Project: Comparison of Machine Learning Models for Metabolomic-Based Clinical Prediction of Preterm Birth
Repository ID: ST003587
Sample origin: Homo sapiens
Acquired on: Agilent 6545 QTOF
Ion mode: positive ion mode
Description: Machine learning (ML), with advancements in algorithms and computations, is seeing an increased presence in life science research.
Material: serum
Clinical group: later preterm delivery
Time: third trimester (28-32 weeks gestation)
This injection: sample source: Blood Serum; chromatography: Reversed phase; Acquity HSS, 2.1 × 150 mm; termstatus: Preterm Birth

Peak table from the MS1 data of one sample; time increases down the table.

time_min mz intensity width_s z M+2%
3.12 169.096 1.2e3 4 - -
3.12 201.109 1.1e3 5 - -
3.12 144.102 5.2e2 4 - -
3.14 231.169 2.7e3 3 1 -
3.14 172.133 3.2e3 4 1 -
3.15 251.055 8.6e2 3 - -
3.15 107.541 1.8e3 5 - -
3.15 87.028 1.7e3 5 - -
3.16 124.075 5.7e2 6 - -
3.16 193.044 5.7e2 3 - -
3.17 133.051 9.8e2 5 - -
3.17 154.076 6.0e2 3 - -
3.17 97.065 5.5e2 13 - -
3.17 225.121 9.9e2 3 - -
3.17 236.044 7.6e2 4 - -
3.17 205.044 5.1e2 4 - -
3.18 224.089 1.0e3 9 - -
3.18 198.076 6.4e2 4 - -
3.18 204.159 5.9e2 3 - -
3.19 300.133 7.6e2 4 - -
3.19 149.057 7.3e2 4 - -
3.19 242.100 6.1e2 6 - -
3.19 156.102 5.1e2 4 - -
3.19 329.203 5.3e2 2 - -
3.20 235.054 5.3e2 4 - -
3.20 193.083 2.3e3 4 - -
3.20 258.206 4.9e2 4 - -
3.21 247.115 6.5e2 7 - -
3.21 108.044 6.1e2 4 - -
3.21 100.112 5.9e2 4 - -
3.21 168.100 4.9e2 5 - -
3.22 185.128 2.1e3 3 - -
3.22 146.117 1.3e3 4 - -
3.22 287.109 1.2e3 4 - -
3.22 186.045 6.4e2 5 - -
3.22 126.055 1.1e3 4 - -
3.22 277.123 5.0e2 10 - -
3.23 111.043 5.3e2 4 - -
3.24 221.090 1.2e3 6 - -
3.24 208.094 1.2e3 11 - -
3.25 165.052 1.1e3 3 - -
3.25 214.143 8.6e2 3 - -
3.26 143.070 2.1e3 4 - -
3.26 196.095 9.6e2 5 - -
3.26 269.149 5.9e2 3 - -
3.26 334.172 4.9e2 4 - -
3.26 153.052 9.9e2 6 - -
3.26 283.164 9.2e2 10 - -
3.27 944.357 2.5e3 3 1 -
3.27 966.338 2.5e3 3 1 -
3.27 165.112 1.9e3 3 - -
3.27 102.033 7.6e2 3 - -
3.27 499.641 6.2e2 3 2 -
3.27 131.036 5.9e2 5 - -
3.27 113.060 5.4e2 4 - -
3.28 472.682 2.2e3 4 2 -
3.28 276.143 2.2e3 4 1 -
3.28 201.073 1.8e3 7 - -
3.28 249.063 1.1e3 3 - -
3.28 105.525 8.1e2 3 - -
3.28 404.214 3.3e3 3 1 -
3.29 175.034 1.3e3 5 - -
3.29 335.156 5.7e2 6 - -
3.29 189.075 1.4e3 4 - -
3.29 273.130 8.5e2 8 - -
3.29 113.541 5.1e2 3 - -
3.30 185.115 5.3e2 4 - -
3.30 164.068 6.9e2 7 - -
3.31 258.169 2.0e3 3 - -
3.31 250.105 6.0e2 6 - -
3.31 309.180 7.4e2 7 - -
3.32 209.078 2.3e3 4 - -
3.32 191.092 1.2e3 3 - -
3.33 84.959 2.0e3 188 - -
3.33 152.107 5.2e2 4 - -
3.33 194.079 1.1e3 4 - -
3.33 222.112 8.3e2 10 - -
3.34 111.080 8.2e2 12 - -
3.34 197.128 5.1e2 4 - -
3.34 195.074 2.2e3 3 - -
3.34 243.119 6.4e2 5 - -
3.34 179.085 5.1e2 5 - -
3.34 152.070 4.9e2 5 - -
3.35 199.058 3.1e3 4 - -
3.35 582.298 1.1e3 4 1 -
3.35 542.293 3.6e3 3 1 -
3.35 323.157 2.8e3 3 1 -
3.36 171.062 2.4e3 4 - -
3.36 182.078 1.5e3 8 - -
3.36 57.069 1.3e3 4 - -
3.36 103.528 1.1e3 4 - -
3.36 98.975 8.6e2 5 - -
3.36 167.003 6.9e2 4 - -
3.36 378.198 5.5e2 3 - -
3.36 129.038 5.2e2 4 - -
3.36 269.030 5.1e2 4 - -
3.36 145.086 2.8e3 3 - -
3.36 363.131 2.2e3 3 - -
3.36 367.148 2.0e3 6 1 -
3.36 228.123 1.8e3 5 - -
3.36 124.007 1.0e3 4 - -
3.36 124.041 8.7e2 4 - -
3.36 277.116 8.3e2 6 - -
3.36 293.089 8.3e2 4 - -
3.36 351.151 8.0e2 6 - -
3.36 164.061 5.8e2 2 - -
3.36 191.029 5.6e2 3 - -
3.36 169.047 5.1e2 3 - -
3.37 167.997 2.4e3 4 - -
3.37 109.064 1.8e3 3 - -
3.37 242.069 9.6e2 4 - -
3.37 110.011 8.2e2 5 - -
3.37 201.043 7.5e2 4 - -
3.37 139.073 7.1e2 4 - -
3.37 391.129 5.3e2 2 - -
3.37 273.093 5.1e2 5 - -
3.38 229.104 2.4e3 13 1 -
3.38 173.065 1.3e3 3 - -
3.38 167.067 1.3e3 4 - -
3.38 506.245 1.1e3 5 - -
3.38 264.038 8.8e2 4 - -
3.38 105.015 7.8e2 5 - -
3.38 275.083 7.6e2 4 - -
3.38 89.530 7.3e2 4 - -
3.38 237.073 6.0e2 4 - -
3.38 229.038 5.2e2 3 - -
3.38 243.182 3.3e3 4 2 -
3.38 241.068 2.2e3 4 - -
3.38 432.209 1.8e3 5 1 -
3.38 334.172 1.5e3 3 - -
3.38 485.357 9.9e2 4 - -
3.38 170.082 5.6e2 5 - -
3.39 260.149 2.9e3 5 - -
3.39 367.182 1.4e3 5 - -
3.39 211.143 1.4e3 4 - -
3.39 184.097 1.1e3 3 - -
3.39 395.177 1.0e3 3 - -
3.39 202.108 9.7e2 4 - -
3.39 202.047 8.8e2 5 - -
3.39 464.235 7.4e2 4 - -
3.39 425.187 5.8e2 2 - -
3.39 173.079 5.1e2 4 - -
3.40 321.141 1.6e3 3 - -
3.40 255.120 1.0e3 5 - -
3.40 163.034 7.9e2 4 - -
3.40 223.107 1.3e3 3 - -
3.41 227.088 3.6e3 4 1 -
3.41 225.121 2.8e3 3 - -
3.41 233.089 1.3e3 3 - -
3.41 189.123 7.2e2 4 - -
3.41 299.159 5.6e2 4 - -
3.41 179.067 5.4e2 26 - -
3.41 239.147 1.9e3 3 - -
3.41 139.051 1.4e3 2 - -
3.41 290.099 7.9e2 5 - -
3.41 323.099 7.1e2 3 - -
3.42 293.146 3.1e3 5 - -
3.42 102.091 7.2e2 3 - -
3.43 223.143 1.6e3 4 - -
3.43 294.134 9.0e2 5 - -
3.43 219.053 1.7e3 4 - -
3.43 201.109 1.3e3 5 - -
3.43 133.051 6.6e2 4 - -
3.43 89.059 6.3e2 3 - -
3.43 285.148 5.8e2 4 - -
3.43 145.017 5.2e2 3 - -
3.44 569.290 1.3e3 4 1 -
3.44 144.101 1.1e3 5 - -
3.44 87.028 1.1e3 3 - -
3.44 73.064 8.4e2 3 - -
3.44 107.541 6.3e2 3 - -
3.44 259.048 5.4e2 4 - -
3.44 548.378 5.1e2 8 - -
3.44 173.018 2.4e3 4 - -
3.44 111.044 2.3e3 4 - -
3.44 167.001 2.2e3 4 - -
3.44 205.044 1.2e3 4 - -
3.44 104.517 8.2e2 3 - -
3.44 151.037 7.1e2 4 - -
3.45 208.028 5.6e2 3 - -
3.45 203.053 1.1e3 4 - -
3.46 117.102 3.1e3 4 - -
3.46 478.250 1.8e3 4 1 -
3.46 267.132 8.1e2 5 - -
3.46 180.063 7.0e2 7 - -
3.46 221.169 6.9e2 3 - -
3.46 346.173 5.2e2 6 - -
3.46 139.085 5.0e2 7 - -
3.46 152.082 5.0e2 3 - -
3.46 542.293 3.4e3 3 1 -
3.46 239.142 8.9e2 2 - -
3.46 276.118 8.5e2 3 - -
3.46 289.048 7.0e2 4 - -
3.46 115.054 6.0e2 4 - -
3.47 275.109 2.5e3 3 - -
3.47 130.065 2.1e3 4 - -
3.47 249.061 1.8e3 4 - -
3.47 257.098 1.7e3 13 - -
3.47 409.186 1.5e3 3 1 -
3.47 142.065 1.1e3 3 - -
3.47 379.182 9.3e2 3 - -
3.47 117.057 8.0e2 4 - -
3.47 91.054 6.6e2 3 - -
3.47 335.089 5.9e2 3 - -
3.47 390.198 3.5e3 4 1 -
3.47 394.232 1.9e3 11 1 -
3.47 143.072 1.6e3 4 - -
3.47 160.076 1.1e3 3 - -
3.47 302.146 1.1e3 3 - -
3.47 195.063 7.5e2 4 - -
3.47 198.075 6.3e2 4 - -
3.47 270.095 5.4e2 4 - -
3.48 431.225 2.3e3 2 - -
3.48 373.191 7.5e2 16 - -
3.49 217.067 1.0e3 4 - -
3.49 206.078 6.3e2 4 - -
3.49 238.107 3.0e3 4 1 -
3.49 301.125 1.2e3 4 - -
3.50 515.282 8.2e2 2 - -
3.50 237.109 1.4e3 3 - -
3.50 235.105 1.1e3 4 - -
3.50 161.065 8.8e2 3 - -
3.51 289.124 1.9e3 4 - -
3.51 200.090 1.4e3 5 - -
3.51 299.113 5.5e2 4 - -
3.51 136.073 1.3e3 4 - -
3.51 172.052 1.2e3 3 - -
3.51 259.114 7.0e2 5 - -
3.51 321.150 6.0e2 5 - -
3.52 269.099 1.8e3 4 - -
3.52 240.122 1.1e3 4 - -
3.53 96.080 7.1e2 3 - -
3.54 193.083 3.6e3 4 - -
3.54 281.112 1.9e3 4 1 -
3.54 173.107 1.2e3 3 - -
3.54 185.114 7.6e2 4 - -
3.54 168.064 6.9e2 4 - -
3.54 445.240 2.5e3 4 1 -
3.54 115.075 1.3e3 5 - -
3.54 189.123 1.2e3 3 - -
3.54 178.084 1.1e3 13 - -
3.54 177.050 9.0e2 4 - -
3.54 255.130 5.9e2 4 - -
3.54 199.156 5.8e2 3 - -
3.54 253.154 5.3e2 4 - -
3.54 167.031 5.3e2 3 - -
3.54 309.179 4.9e2 7 - -
3.55 102.091 1.4e3 3 - -
3.55 242.138 5.9e2 8 - -
3.55 258.108 5.2e2 5 - -
3.55 271.114 1.4e3 10 - -
3.56 167.067 1.0e3 4 - -
3.56 189.013 7.3e2 5 - -
3.56 556.308 5.6e2 6 - -
3.56 506.245 2.3e3 3 1 -
3.56 404.214 2.0e3 7 1 -
3.56 337.172 1.1e3 5 - -
3.56 138.091 1.0e3 3 - -
3.57 197.128 1.1e3 7 - -
3.57 432.209 2.4e3 5 - -
3.57 97.991 1.0e3 5 - -
3.57 321.061 8.7e2 3 - -
3.57 85.012 7.4e2 3 - -
3.57 56.964 6.3e2 5 - -
3.57 412.055 5.1e2 2 - -
3.58 299.079 3.6e3 2 - -
3.58 261.064 2.8e3 4 1 -
3.58 319.161 2.3e3 9 1 -
3.58 96.520 2.0e3 4 - -
3.58 261.143 1.8e3 3 - -
3.58 226.015 1.8e3 3 - -
3.58 210.043 1.7e3 4 - -
3.58 261.124 1.4e3 3 - -
3.58 215.022 1.1e3 4 - -
3.58 193.045 1.1e3 4 - -
3.58 195.149 6.9e2 3 - -
3.58 457.140 6.5e2 2 - -
3.58 215.077 6.3e2 2 - -
3.58 237.004 5.4e2 5 - -
3.59 131.036 3.2e3 4 - -
3.59 263.136 2.5e3 3 1 -
3.59 103.590 2.4e3 3 - -
3.59 479.122 8.4e2 2 - -
3.59 273.156 8.1e2 3 - -
3.59 95.049 7.4e2 4 - -
3.59 228.092 6.9e2 7 - -
3.59 106.027 6.6e2 3 - -
3.59 177.068 6.5e2 4 - -
3.59 285.120 6.2e2 2 - -
3.59 582.297 5.2e2 2 - -
3.59 195.040 5.0e2 4 - -
3.59 209.078 3.6e3 6 1 -
3.59 165.138 1.3e3 3 - -
3.59 56.049 1.3e3 3 - -
3.59 617.314 9.6e2 6 1 -
3.59 126.593 9.3e2 4 - -
3.59 298.125 6.9e2 4 - -
3.59 260.011 6.4e2 4 - -
3.60 151.032 3.1e3 4 1 -
3.60 543.284 1.5e3 5 1 -
3.60 148.112 1.5e3 3 - -
3.60 448.240 1.2e3 5 - -
3.60 410.227 8.8e2 6 - -
3.60 200.128 1.9e3 4 - -
3.60 418.225 1.6e3 12 1 -
3.60 433.212 5.5e2 5 - -
3.61 545.292 2.0e3 5 - -
3.61 345.150 6.0e2 7 - -
3.61 158.118 3.1e3 4 1 -
3.61 182.079 3.0e3 4 - -
3.62 263.079 8.6e2 4 - -
3.62 132.102 8.0e2 5 - -
3.62 174.091 7.6e2 3 - -
3.62 216.123 6.4e2 3 - -
3.62 109.041 5.5e2 4 - -
3.62 229.104 2.2e3 4 - -
3.62 154.084 7.8e2 4 - -
3.62 168.100 7.4e2 4 - -
3.62 159.065 5.2e2 3 - -
3.63 180.100 9.5e2 4 - -
3.63 259.078 6.4e2 3 - -
3.63 478.250 1.8e3 4 - -
3.63 194.079 6.7e2 7 - -
3.63 208.094 6.3e2 4 - -
3.64 275.136 8.3e2 8 - -
3.65 189.123 2.3e3 3 - -
3.67 208.133 2.3e3 4 - -
3.67 245.099 2.2e3 4 - -
3.67 198.083 1.9e3 3 - -
3.67 171.099 1.1e3 4 - -
3.67 76.523 1.0e3 3 - -
3.67 96.080 9.8e2 4 - -
3.67 97.538 6.3e2 4 - -
3.67 118.050 5.2e2 4 - -
3.68 117.549 2.8e3 4 - -
3.68 133.065 1.2e3 2 - -
3.68 153.578 8.9e2 3 - -
3.68 413.214 8.3e2 6 - -
3.68 125.536 6.8e2 3 - -
3.68 106.041 6.2e2 4 - -
3.68 239.070 4.9e2 3 - -
3.68 311.126 8.1e2 3 - -
3.68 214.015 5.9e2 3 - -
3.69 234.110 1.1e3 3 - -
3.69 124.007 6.3e2 3 - -
3.69 219.083 5.9e2 3 - -
3.70 255.170 2.0e3 3 - -
3.70 256.154 1.5e3 3 - -
3.70 253.104 1.5e3 4 - -
3.70 283.165 1.7e3 3 - -
3.70 158.096 1.2e3 5 - -
3.70 172.097 6.0e2 3 - -
3.71 184.097 1.3e3 3 - -
3.71 344.156 8.2e2 3 - -
3.72 265.153 5.9e2 3 - -
3.72 259.114 1.8e3 3 - -
3.72 137.559 8.6e2 3 - -
3.72 287.159 5.0e2 6 - -
3.72 115.075 5.0e2 2 - -
3.73 110.536 2.1e3 4 - -
3.73 114.055 1.0e3 4 - -
3.73 99.080 9.2e2 3 - -
3.73 109.516 6.8e2 3 - -
3.73 161.064 5.1e2 3 - -
3.73 90.976 5.0e2 14 - -
3.73 81.017 3.7e3 4 - -
3.73 142.054 3.6e3 3 - -
3.73 130.030 1.7e3 4 - -
3.73 206.088 1.5e3 3 2 -
3.73 142.555 8.8e2 2 - -
3.73 122.546 7.4e2 7 - -
3.73 107.966 7.1e2 14 - -
3.73 167.077 6.8e2 3 - -
3.73 209.136 6.4e2 3 - -
3.73 90.022 5.8e2 5 - -
3.73 151.059 5.4e2 3 - -
3.73 266.069 5.1e2 2 - -
3.73 216.606 4.9e2 2 - -
3.74 160.064 2.1e3 3 2 -
3.74 230.106 2.1e3 2 2 -
3.74 242.032 1.3e3 3 - -
3.74 127.041 8.7e2 4 - -
3.74 151.076 7.2e2 7 - -
3.74 317.090 5.7e2 3 - -
3.74 271.051 5.2e2 6 - -
3.75 192.072 8.0e2 3 - -
3.75 131.551 6.5e2 4 - -
3.75 335.157 6.5e2 4 - -
3.75 102.032 1.9e3 4 - -
3.75 169.086 1.4e3 6 - -
3.75 136.046 1.4e3 5 - -
3.75 193.094 1.4e3 3 - -
3.75 200.090 6.1e2 7 - -
3.76 653.361 8.2e2 5 - -
3.76 352.221 4.9e2 3 - -
3.77 252.133 1.0e3 3 - -
3.77 207.062 1.3e3 7 - -
3.78 245.099 3.6e3 3 1 -
3.78 330.177 1.9e3 3 - -
3.78 129.101 7.1e2 4 - -
